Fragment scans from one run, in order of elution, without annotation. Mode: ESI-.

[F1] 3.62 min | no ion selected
(525.251 21) (537.501 14) (550.552 66) (564.495 21) (565.667 22) (679.167 27) (699.500 16) (715.250 25) (718.752 67) (729.250 13) (742.837 48) (747.002 53) (835.918 100) (842.335 42)

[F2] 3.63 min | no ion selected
(550.437 59) (564.305 55) (565.349 23) (611.169 61) (647.551 46) (680.337 23) (700.500 48) (707.254 17) (744.001 25) (764.667 50) (798.750 17) (805.336 100) (886.836 58) (891.167 18)

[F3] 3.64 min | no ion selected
(507.250 15) (550.492 20) (564.491 100) (588.001 36) (615.250 59) (631.584 37) (632.418 73) (636.590 41) (651.000 14) (706.087 41) (725.000 39) (766.503 34) (826.837 37) (830.256 41)

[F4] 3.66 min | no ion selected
(548.917 82) (550.436 100) (564.469 44) (598.920 95) (599.833 56) (641.417 56) (701.541 27) (704.333 36) (732.334 28) (736.335 100) (767.334 23) (790.417 36) (791.083 59) (859.250 23)

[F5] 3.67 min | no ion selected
(531.588 25) (537.875 31) (550.366 48) (551.305 28) (564.425 56) (587.336 46) (599.236 26) (647.636 42) (663.085 21) (666.083 36) (705.417 18) (735.189 18) (755.917 17) (762.836 100)

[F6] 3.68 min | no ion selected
(568.918 51) (579.250 65) (592.417 57) (619.695 36) (631.084 100) (646.500 24) (649.045 72) (677.917 26) (682.417 43) (700.421 79) (712.333 27) (731.000 29) (749.333 31) (763.584 33)

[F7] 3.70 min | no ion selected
(507.250 70) (550.745 62) (564.759 73) (586.333 67) (636.921 58) (657.697 76) (674.251 93) (676.669 90) (679.250 54) (744.586 70) (754.170 65) (774.584 68) (781.670 100) (840.583 68)

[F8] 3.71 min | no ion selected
(501.335 76) (507.000 80) (550.624 100) (551.266 65) (551.978 31) (564.488 84) (607.334 40) (704.167 31) (746.275 36) (776.000 52) (800.083 40) (824.750 46) (859.167 34) (875.750 54)

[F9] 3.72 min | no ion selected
(564.534 32) (565.635 35) (625.419 19) (639.918 100) (645.418 23) (649.833 56) (674.833 24) (681.090 26) (685.918 28) (738.386 34) (762.538 35) (778.169 33) (829.500 21) (843.500 24)

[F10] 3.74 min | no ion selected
(550.543 53) (552.834 35) (592.834 21) (620.535 19) (646.833 18) (704.171 29) (742.973 23) (759.838 49) (762.666 100) (763.833 42) (778.837 39) (789.000 19) (836.669 23) (858.305 18)

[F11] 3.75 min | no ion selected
(508.889 44) (510.256 18) (542.751 18) (550.633 39) (564.450 38) (571.418 39) (701.000 39) (702.836 27) (759.334 19) (763.084 18) (798.250 100) (806.141 35) (807.167 20) (863.500 27)

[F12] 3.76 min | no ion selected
(564.409 100) (566.500 8) (571.333 15) (577.169 32) (673.667 18) (701.668 39) (708.167 28) (720.585 38) (725.417 18) (750.788 18) (772.272 34) (773.093 8) (881.583 13) (893.005 9)

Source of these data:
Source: Mus musculus
Instrument: TSQ Altis
Run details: treatment: control diet (OpenStandard Diet); material: cerebrum (brain); sample source: Cerebrum; chromatography: None (Direct infusion)
Dataset: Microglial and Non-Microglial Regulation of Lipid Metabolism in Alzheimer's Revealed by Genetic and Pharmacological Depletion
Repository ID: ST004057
